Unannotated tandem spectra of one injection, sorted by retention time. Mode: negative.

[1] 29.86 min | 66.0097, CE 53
mz <- c(52.0370, 52.1815, 66.0098)
h <- c(1, 2, 100)

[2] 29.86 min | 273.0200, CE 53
mz <- c(61.0334, 68.9959, 69.0572, 271.3349)
h <- c(56, 100, 51, 61)

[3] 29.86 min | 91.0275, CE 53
mz <- c(54.1677)
h <- c(100)

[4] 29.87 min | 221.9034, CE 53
mz <- c(91.9883, 91.9934, 99.9271, 118.9015)
h <- c(81, 100, 95, 65)

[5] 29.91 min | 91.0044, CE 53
mz <- c(58.6936, 78.6379, 79.8828, 88.0705)
h <- c(76, 84, 81, 100)

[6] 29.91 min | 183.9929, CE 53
mz <- c(68.9958, 69.9992, 72.8962, 112.9870, 113.9905, 117.0720, 125.9595, 173.0994)
h <- c(100, 44, 3, 10, 21, 3, 3, 3)

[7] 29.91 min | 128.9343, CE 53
mz <- c(51.5644, 54.9704, 68.0303, 69.5624, 78.6246, 84.9437)
h <- c(12, 12, 15, 13, 13, 100)

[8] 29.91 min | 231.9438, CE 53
mz <- c(57.1159, 61.9884, 69.4313, 78.7961, 99.9272, 122.3809, 125.0977)
h <- c(5, 100, 6, 5, 20, 6, 7)

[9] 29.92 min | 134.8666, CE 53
mz <- c(65.0145, 66.0097, 80.9986, 91.9882, 92.0262, 134.8666)
h <- c(41, 19, 13, 13, 61, 100)

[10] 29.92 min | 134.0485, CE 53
mz <- c(92.0265, 97.8646, 107.0376, 134.0486)
h <- c(31, 28, 65, 100)

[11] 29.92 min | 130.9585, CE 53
mz <- c(50.1909, 50.9366, 51.4137, 54.8308, 91.9931)
h <- c(100, 85, 90, 99, 100)

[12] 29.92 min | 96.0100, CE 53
mz <- c(50.0034, 68.0143, 72.1441, 96.0105)
h <- c(64, 100, 21, 23)

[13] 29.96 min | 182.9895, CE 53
mz <- c(68.9959, 112.9871)
h <- c(100, 26)

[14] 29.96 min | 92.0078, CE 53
mz <- c(60.8442)
h <- c(100)

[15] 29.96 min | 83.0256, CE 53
mz <- c(50.0903, 63.8841, 83.0256)
h <- c(10, 10, 100)

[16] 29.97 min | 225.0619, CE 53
mz <- c(51.5976, 52.8794, 70.4211, 77.3854, 94.0364, 186.4442)
h <- c(80, 86, 100, 80, 89, 84)

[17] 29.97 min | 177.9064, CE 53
mz <- c(61.9883, 83.9907, 108.9666, 159.0915)
h <- c(100, 17, 16, 18)

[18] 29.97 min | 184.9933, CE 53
mz <- c(52.2703, 68.9959, 77.2441, 90.2335, 91.9897, 136.5582)
h <- c(15, 100, 15, 18, 40, 19)

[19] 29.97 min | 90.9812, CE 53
mz <- c(50.9369, 51.9567, 54.0292, 54.9060, 58.0764, 63.0733, 65.0501, 66.0696, 70.0204, 72.9117, 72.9940, 73.0086, 73.0731, 75.9305, 77.0822, 79.0691)
h <- c(60, 83, 86, 86, 100, 76, 70, 81, 78, 98, 98, 90, 100, 81, 69, 80)

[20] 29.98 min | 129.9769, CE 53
mz <- c(55.6033, 61.9884, 82.2881, 87.0145, 123.4382, 125.2837)
h <- c(11, 100, 11, 13, 13, 12)

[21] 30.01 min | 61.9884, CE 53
mz <- c(61.9883)
h <- c(100)

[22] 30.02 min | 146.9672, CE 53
mz <- c(61.9884)
h <- c(100)

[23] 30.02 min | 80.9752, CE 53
mz <- c(53.6033, 54.8087, 71.9730, 73.7168)
h <- c(90, 87, 100, 98)

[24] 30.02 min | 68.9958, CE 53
mz <- c(59.8414, 60.6713)
h <- c(100, 77)

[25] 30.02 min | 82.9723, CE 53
mz <- c(73.9227)
h <- c(100)

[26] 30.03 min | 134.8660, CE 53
mz <- c(65.0148, 66.0101, 92.0263, 134.8669)
h <- c(27, 16, 64, 100)

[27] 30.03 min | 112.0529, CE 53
mz <- c(53.0050, 54.7484, 57.7103, 62.6009, 80.1819, 85.5956, 91.9933, 112.0534)
h <- c(26, 27, 32, 28, 34, 34, 53, 100)

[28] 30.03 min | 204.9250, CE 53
mz <- c(61.9883, 79.9579, 91.9926, 141.1372)
h <- c(100, 11, 15, 9)

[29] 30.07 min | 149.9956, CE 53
mz <- c(57.9661, 80.9010, 92.0828, 106.0059, 137.1118, 149.9957)
h <- c(18, 15, 15, 41, 17, 100)

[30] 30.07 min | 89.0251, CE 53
mz <- c(53.2912, 54.6026, 65.9428, 67.8607, 80.1129, 84.4206, 89.0251)
h <- c(5, 5, 5, 5, 5, 6, 100)

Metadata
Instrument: Thermo Q Exactive Orbitrap
Run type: pooled QC
Sample: treatment group: Quality Control; sample source: Quality Control; chromatography: HILIC; Merck SeQuant ZIC-HILIC (150 x 2.1 mm, 5 µm); material: Duodenum
Data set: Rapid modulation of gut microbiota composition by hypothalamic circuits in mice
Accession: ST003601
